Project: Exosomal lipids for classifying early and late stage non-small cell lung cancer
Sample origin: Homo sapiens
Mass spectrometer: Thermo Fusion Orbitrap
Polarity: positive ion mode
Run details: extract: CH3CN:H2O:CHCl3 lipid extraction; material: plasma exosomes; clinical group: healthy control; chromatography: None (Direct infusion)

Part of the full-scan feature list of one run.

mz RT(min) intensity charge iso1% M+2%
341.145 3.46 3.9e2 - - -
201.641 3.46 3.8e2 - - -
202.078 3.56 6.4e5 - - -
1199.335 3.56 9.2e2 - - -
767.567 3.56 3.3e2 - - -
341.149 3.56 3.0e2 - - -
454.167 3.56 2.9e2 - - -
767.540 3.56 2.7e2 - - -
1199.435 3.66 1.5e3 - - -
1566.419 3.66 6.3e2 - - -
947.684 3.66 6.1e2 - - -
341.173 3.66 5.6e2 - - -
341.165 3.66 5.6e2 - - -
947.695 3.66 4.2e2 - - -
341.182 3.66 2.8e2 - - -
215.068 3.66 2.7e2 - - -
173.449 3.75 2.3e3 - - -
1199.404 3.75 6.7e2 - - -
1199.850 3.75 5.8e2 - - -
767.613 3.75 4.4e2 - - -
947.676 3.75 4.3e2 - - -
341.160 3.75 4.0e2 - - -
202.046 3.75 4.0e2 - - -
767.889 3.75 3.0e2 - - -
202.078 3.85 6.5e5 1 18 -
203.085 3.85 5.3e4 - - -
1566.637 3.85 4.7e2 - - -
1566.982 3.85 4.1e2 - - -
947.731 3.85 3.9e2 - - -
947.724 3.85 3.1e2 - - -
341.254 3.85 2.2e2 - - -
204.093 4.05 8.3e3 - - -
200.062 4.05 1.2e3 - - -
191.086 4.05 2.9e2 - - -
1567.125 4.05 2.9e2 - - -
341.279 4.05 2.3e2 - - -
1199.597 4.15 1.1e3 - - -
1566.953 4.15 3.2e2 - - -
201.070 4.24 2.4e3 - - -
1199.721 4.24 1.1e3 - - -
1199.698 4.24 9.1e2 - - -
1199.662 4.24 6.2e2 - - -
341.249 4.24 4.3e2 - - -
767.804 4.24 2.8e2 - - -
1199.915 4.34 8.5e2 - - -
190.078 4.34 3.1e2 - - -
199.054 4.34 3.1e2 - - -
634.674 4.34 3.0e2 - - -
1199.685 4.44 1.3e3 - - -
1199.708 4.44 7.0e2 - - -
341.241 4.44 6.9e2 - - -
1566.917 4.44 5.5e2 - - -
341.246 4.44 3.8e2 - - -
229.076 4.44 3.1e2 - - -
1199.538 4.54 1.2e3 - - -
1199.519 4.54 1.2e3 - - -
1199.617 4.54 9.1e2 - - -
341.204 4.54 2.7e2 - - -
202.078 4.64 6.5e5 1 17 -
203.085 4.64 5.0e4 - - -
204.093 4.73 8.6e3 - - -
202.184 4.73 4.1e2 - - -
202.078 4.83 6.4e5 - - -
1199.480 4.83 1.2e3 - - -
200.062 4.93 1.3e3 - - -
947.673 4.93 4.5e2 - - -
948.127 4.93 3.4e2 - - -
1199.354 5.03 1.5e3 - - -
1199.374 5.03 8.7e2 - - -
947.642 5.03 7.0e2 - - -
767.597 5.03 3.0e2 - - -
1199.397 5.12 8.5e2 - - -
1199.271 5.22 1.2e3 - - -
341.149 5.22 7.8e2 - - -
1199.331 5.22 7.0e2 - - -
767.588 5.22 5.9e2 - - -
619.270 5.22 3.0e2 - - -
203.081 5.42 1.2e5 - - -
1198.987 5.42 9.8e2 - - -
341.047 5.42 5.2e2 - - -
201.065 5.42 4.4e2 - - -
1199.000 5.52 1.2e3 - - -
341.050 5.52 6.2e2 - - -
1566.032 5.52 5.7e2 - - -
767.357 5.52 4.5e2 - - -
193.097 5.52 2.3e2 - - -
1199.016 5.61 1.8e3 - - -
767.366 5.61 2.9e2 - - -
215.068 5.61 2.8e2 - - -
200.062 5.71 1.4e3 - - -
203.085 5.81 5.2e4 - - -
1199.360 5.81 6.7e2 - - -
1566.412 5.81 5.4e2 - - -
198.046 5.81 2.1e2 - - -
204.093 5.91 8.8e3 - - -
201.070 5.91 1.8e3 - - -
202.078 6.01 6.5e5 - - -
202.184 6.10 3.5e2 - - -
202.104 6.10 2.8e2 - - -
173.449 6.30 3.2e3 - - -
200.062 6.30 1.2e3 - - -
341.221 6.30 6.9e2 - - -
1566.819 6.30 4.9e2 - - -
191.086 6.30 2.9e2 - - -
203.081 6.40 1.1e5 - - -
203.085 6.40 5.3e4 1 19 -
201.070 6.50 2.7e3 - - -
1199.392 6.50 1.6e3 - - -
341.182 6.50 3.0e2 - - -
202.074 6.59 1.7e3 - - -
1389.950 6.69 2.3e2 - - -
1199.454 6.79 1.0e3 - - -
203.086 6.79 5.3e2 - - -
190.078 6.79 3.3e2 - - -
202.075 6.89 2.0e3 - - -
1199.573 6.89 9.0e2 - - -
767.734 6.89 5.9e2 - - -
947.816 6.89 5.8e2 - - -
341.215 6.89 5.3e2 - - -
454.270 6.89 3.2e2 - - -
199.054 6.89 3.0e2 - - -
619.275 6.89 2.4e2 - - -
203.085 6.99 5.1e4 - - -
201.070 6.99 2.4e3 - - -
1199.244 6.99 1.7e3 - - -
1566.794 6.99 3.9e2 - - -
619.285 6.99 2.0e2 - - -
202.078 7.08 6.5e5 1 18 -
1199.585 7.08 1.0e3 - - -
767.725 7.08 6.9e2 - - -
341.209 7.08 5.8e2 - - -
1566.774 7.08 5.6e2 - - -
341.212 7.08 3.7e2 - - -
341.224 7.08 3.5e2 - - -
454.280 7.08 3.4e2 - - -
229.076 7.08 2.9e2 - - -
1199.553 7.18 1.7e3 - - -
947.791 7.18 7.0e2 - - -
341.206 7.18 5.8e2 - - -
947.835 7.18 5.6e2 - - -
1199.872 7.18 4.8e2 - - -
947.784 7.18 4.4e2 - - -
767.716 7.18 4.3e2 - - -
454.288 7.18 4.1e2 - - -
202.078 7.28 6.4e5 1 18 -
203.085 7.28 5.1e4 - - -
173.449 7.28 3.1e3 - - -
1199.850 7.28 1.2e3 - - -
1199.600 7.28 9.0e2 - - -
1199.834 7.28 7.9e2 - - -
1199.861 7.28 6.4e2 - - -
341.294 7.28 5.4e2 - - -
1199.921 7.28 4.5e2 - - -
454.287 7.28 4.5e2 - - -
341.219 7.28 4.1e2 - - -
1566.831 7.28 3.7e2 - - -
947.806 7.28 3.5e2 - - -
341.216 7.28 3.5e2 - - -
341.297 7.28 2.6e2 - - -
1199.521 7.38 2.0e3 - - -
341.197 7.38 6.7e2 - - -
341.203 7.38 6.7e2 - - -
947.768 7.38 6.2e2 - - -
634.462 7.38 4.4e2 - - -
454.263 7.38 3.4e2 - - -
202.078 7.47 6.3e5 - - -
1199.535 7.57 1.4e3 - - -
1566.652 7.57 7.1e2 - - -
341.200 7.57 6.1e2 - - -
947.751 7.57 5.9e2 - - -
1199.654 7.67 9.6e2 - - -
341.236 7.67 4.1e2 - - -
341.233 7.67 3.6e2 - - -
948.108 7.77 3.0e2 - - -
203.085 7.87 5.0e4 - - -
1199.606 7.87 1.4e3 - - -
1566.706 7.87 7.5e2 - - -
1566.729 7.87 6.7e2 - - -
341.190 7.87 6.0e2 - - -
767.700 7.87 5.6e2 - - -
454.253 7.87 5.3e2 - - -
634.452 7.87 2.8e2 - - -
203.081 7.96 1.2e5 - - -
1566.670 7.96 7.0e2 - - -
947.742 7.96 4.7e2 - - -
173.449 8.06 2.8e3 - - -
201.070 8.06 2.3e3 - - -
1199.536 8.06 1.1e3 - - -
341.195 8.06 9.9e2 - - -
1199.619 8.06 7.3e2 - - -
947.872 8.06 3.7e2 - - -
1566.873 8.06 3.2e2 - - -
767.780 8.06 2.8e2 - - -
202.076 8.26 3.6e3 - - -
1199.479 8.26 2.1e3 - - -
767.671 8.26 6.0e2 - - -
1199.380 8.36 9.1e2 - - -
198.046 8.36 2.8e2 - - -
1199.561 8.45 1.2e3 - - -
202.052 8.45 3.4e2 - - -
